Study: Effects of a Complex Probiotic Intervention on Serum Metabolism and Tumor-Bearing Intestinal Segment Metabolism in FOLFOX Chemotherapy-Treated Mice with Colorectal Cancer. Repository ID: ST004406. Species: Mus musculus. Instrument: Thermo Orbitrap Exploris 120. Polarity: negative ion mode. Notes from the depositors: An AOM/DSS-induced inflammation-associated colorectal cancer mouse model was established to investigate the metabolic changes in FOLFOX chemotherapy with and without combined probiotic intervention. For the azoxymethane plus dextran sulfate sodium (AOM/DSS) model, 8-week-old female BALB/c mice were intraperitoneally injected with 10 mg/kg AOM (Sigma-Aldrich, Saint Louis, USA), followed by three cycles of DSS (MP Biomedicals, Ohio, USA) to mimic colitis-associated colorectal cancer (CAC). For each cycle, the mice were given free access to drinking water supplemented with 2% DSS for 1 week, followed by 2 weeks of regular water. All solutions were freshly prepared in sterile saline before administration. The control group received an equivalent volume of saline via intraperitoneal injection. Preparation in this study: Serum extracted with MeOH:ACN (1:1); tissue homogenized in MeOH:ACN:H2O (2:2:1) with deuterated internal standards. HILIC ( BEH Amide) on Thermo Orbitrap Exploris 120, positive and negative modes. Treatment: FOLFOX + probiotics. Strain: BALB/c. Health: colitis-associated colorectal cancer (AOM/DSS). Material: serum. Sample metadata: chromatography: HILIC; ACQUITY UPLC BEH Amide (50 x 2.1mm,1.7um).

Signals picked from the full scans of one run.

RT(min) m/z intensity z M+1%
0.20 319.046 5.0e6 - -
0.20 98.949 4.7e6 - -
0.20 489.276 3.9e6 - -
0.20 509.328 2.6e6 1 31
0.22 465.303 1.3e9 1 30
0.22 479.318 3.1e7 1 31
0.22 931.612 2.9e7 - -
0.22 265.147 2.8e7 1 13
0.22 505.334 2.7e7 1 39
0.22 493.334 1.7e7 1 34
0.22 477.302 1.5e7 1 33
0.22 349.001 1.0e7 1 14
0.22 491.318 9.5e6 1 26
0.22 293.178 8.6e6 1 13
0.22 507.350 7.1e6 1 29
0.22 547.305 6.4e6 - -
0.22 953.593 4.0e6 - -
0.22 309.173 2.6e6 - -
0.23 172.991 1.3e8 1 6
0.23 339.198 3.2e7 1 21
0.23 187.041 2.6e7 - -
0.23 463.287 1.0e7 1 45
0.23 485.280 9.6e6 1 34
0.23 333.006 9.1e6 1 16
0.23 186.045 6.5e6 - -
0.23 363.017 5.3e6 1 17
0.23 245.048 5.3e6 - -
0.23 563.279 2.6e6 - -
0.23 489.303 2.4e6 - -
0.24 311.167 4.1e7 1 18
0.24 325.183 3.7e7 1 21
0.24 297.152 1.5e7 1 17
0.24 481.297 4.6e6 - -
0.25 212.001 5.9e8 1 9
0.25 223.027 2.8e7 - -
0.25 239.059 2.0e7 - -
0.25 303.051 1.5e7 1 13
0.25 313.077 1.3e7 1 26
0.25 165.040 1.2e7 - -
0.25 126.904 7.5e6 - -
0.25 297.046 6.1e6 - -
0.25 588.464 5.0e6 - -
0.25 302.055 3.7e6 - -
0.25 224.026 3.7e6 - -
0.25 225.024 2.5e6 - -
0.25 79.957 2.4e6 - -
0.25 240.057 2.4e6 - -
0.25 497.328 2.4e6 - -
0.25 91.022 2.4e6 - -
0.25 511.344 2.2e6 - -
0.26 677.533 4.6e7 1 42
0.26 699.517 3.8e7 1 49
0.26 653.299 3.3e7 1 36
0.26 701.532 3.1e7 1 44
0.26 679.548 2.6e7 1 45
0.26 675.517 2.6e7 1 48
0.26 725.532 2.1e7 1 47
0.26 205.159 2.1e7 - -
0.26 651.518 1.9e7 1 41
0.26 723.517 1.8e7 1 50
0.26 653.533 1.2e7 1 39
0.26 574.449 1.1e7 1 38
0.26 285.221 1.1e7 - -
0.26 425.162 1.0e7 - -
0.26 309.221 8.9e6 1 20
0.26 146.965 8.3e6 - -
0.26 141.016 7.5e6 - -
0.26 627.518 7.4e6 1 47
0.26 112.985 7.4e6 - -
0.26 1010.753 6.1e6 1 61
0.26 602.446 5.9e6 - -
0.26 695.309 5.3e6 - -
0.26 697.502 5.2e6 - -
0.26 1012.766 4.2e6 - -
0.26 655.548 3.9e6 - -
0.26 217.017 3.6e6 - -
0.26 795.626 3.5e6 - -
0.26 616.461 2.4e6 - -
0.26 296.979 2.2e6 - -
0.27 417.321 6.3e7 - -
0.27 413.289 5.8e7 - -
0.27 413.196 1.8e7 - -
0.27 211.133 5.5e6 - -
0.27 257.138 2.3e6 - -
0.28 473.216 1.1e8 - -
0.28 239.128 4.6e7 - -
0.28 195.138 3.4e7 - -
0.28 283.108 7.5e6 - -
0.30 331.263 7.0e7 - -
0.30 309.279 4.7e7 - -
0.30 429.193 2.1e7 - -
0.30 773.530 2.1e7 1 57
0.30 311.294 1.4e7 - -
0.30 772.520 6.8e6 - -
0.30 297.279 6.6e6 - -
0.31 281.247 1.6e9 1 19
0.31 327.232 8.9e8 1 24
0.31 303.232 4.5e8 1 21
0.31 561.487 8.4e7 1 41
0.31 563.502 7.2e7 1 35
0.31 329.247 7.1e7 1 25
0.31 537.487 5.0e7 1 35
0.31 305.247 4.4e7 - -
0.31 535.471 3.8e7 1 39
0.31 559.471 3.6e7 1 52
0.31 301.216 3.0e7 1 19
0.31 293.175 2.6e7 - -
0.31 565.518 2.6e7 1 28
0.31 307.263 2.3e7 - -
0.31 129.055 1.8e7 - -
0.31 631.470 1.3e7 1 44
0.31 746.509 1.2e7 1 54
0.31 607.471 1.2e7 - -
0.31 585.486 1.2e7 1 34
0.31 539.503 1.1e7 1 51
0.31 583.471 1.0e7 - -
0.31 279.248 9.8e6 - -
0.31 285.270 8.7e6 - -
0.31 295.262 7.5e6 - -
0.31 512.475 7.0e6 - -
0.31 325.216 6.6e6 - -
0.31 533.455 6.3e6 - -
0.31 766.535 6.1e6 1 27
0.31 587.502 5.5e6 - -
0.31 557.455 5.1e6 - -
0.31 611.499 5.0e6 - -
0.31 589.517 3.5e6 - -
0.31 237.148 2.9e6 - -
0.32 816.572 6.1e7 1 49
0.32 864.572 3.8e7 1 59
0.32 844.603 3.3e7 1 52
0.32 818.587 2.9e7 1 40
0.32 840.572 2.0e7 1 52
0.32 868.603 1.9e7 1 52
0.32 892.603 1.5e7 1 65
0.32 842.586 1.0e7 - -
0.32 405.226 2.8e6 - -
0.32 890.587 2.4e6 - -
0.33 819.547 1.6e7 1 54
0.33 847.577 1.5e7 1 49
0.33 821.561 1.1e7 1 44
0.33 867.545 1.1e7 1 39
0.33 871.577 6.5e6 - -
0.33 843.547 5.7e6 1 48
0.33 895.577 5.4e6 - -
0.34 249.006 8.8e6 - -
0.34 1038.804 6.3e6 1 58
0.34 1040.819 6.0e6 1 59
0.34 1036.790 5.4e6 1 49
0.34 1066.835 4.7e6 1 74
0.34 761.578 3.6e6 - -
0.34 764.553 3.5e6 - -
0.34 845.560 2.5e6 - -
0.34 1012.790 2.5e6 1 66
0.34 363.250 2.3e6 - -
0.35 377.235 9.0e6 1 22
0.35 335.078 7.8e6 - -
0.35 1086.803 5.4e6 1 50
0.35 1064.820 4.9e6 1 58
0.35 1088.818 4.4e6 1 58
0.35 1084.789 4.4e6 1 70
0.35 1062.802 3.5e6 1 51
0.35 1060.789 3.4e6 1 68
0.35 1112.821 3.2e6 1 86
0.36 254.981 5.1e7 - -
0.36 429.193 9.4e6 - -
0.36 375.219 6.3e6 1 25
0.36 379.251 3.6e6 - -
0.36 587.501 3.5e6 - -
0.36 627.460 2.4e6 - -
0.36 334.081 2.3e6 - -
0.37 283.263 3.8e8 1 18
0.37 561.487 5.6e7 1 41
0.37 563.502 4.4e7 1 41
0.37 301.216 2.2e7 1 19
0.37 565.518 1.6e7 1 43
0.37 631.470 1.6e7 1 52
0.37 607.471 1.3e7 1 59
0.37 609.486 9.6e6 1 51
0.37 585.485 8.1e6 1 37
0.37 583.470 7.7e6 1 42
0.37 673.444 5.4e6 1 41
0.37 611.501 3.9e6 - -
0.37 182.045 2.4e6 - -
0.38 255.232 1.4e9 1 18
0.38 279.232 1.4e9 1 21
0.38 327.232 8.4e8 1 25
0.38 253.216 1.2e8 1 18
0.38 277.216 6.8e7 1 18
0.38 559.471 4.3e7 1 41
0.38 535.471 4.2e7 1 32
0.38 655.470 4.0e7 1 45
0.38 537.487 3.8e7 1 32
0.38 427.178 3.5e7 1 22
0.38 511.471 2.7e7 1 34
0.38 269.247 1.9e7 1 20
0.38 263.022 1.6e7 - -
0.38 344.152 1.6e7 - -
0.38 539.503 1.3e7 1 35
0.38 267.231 7.5e6 - -
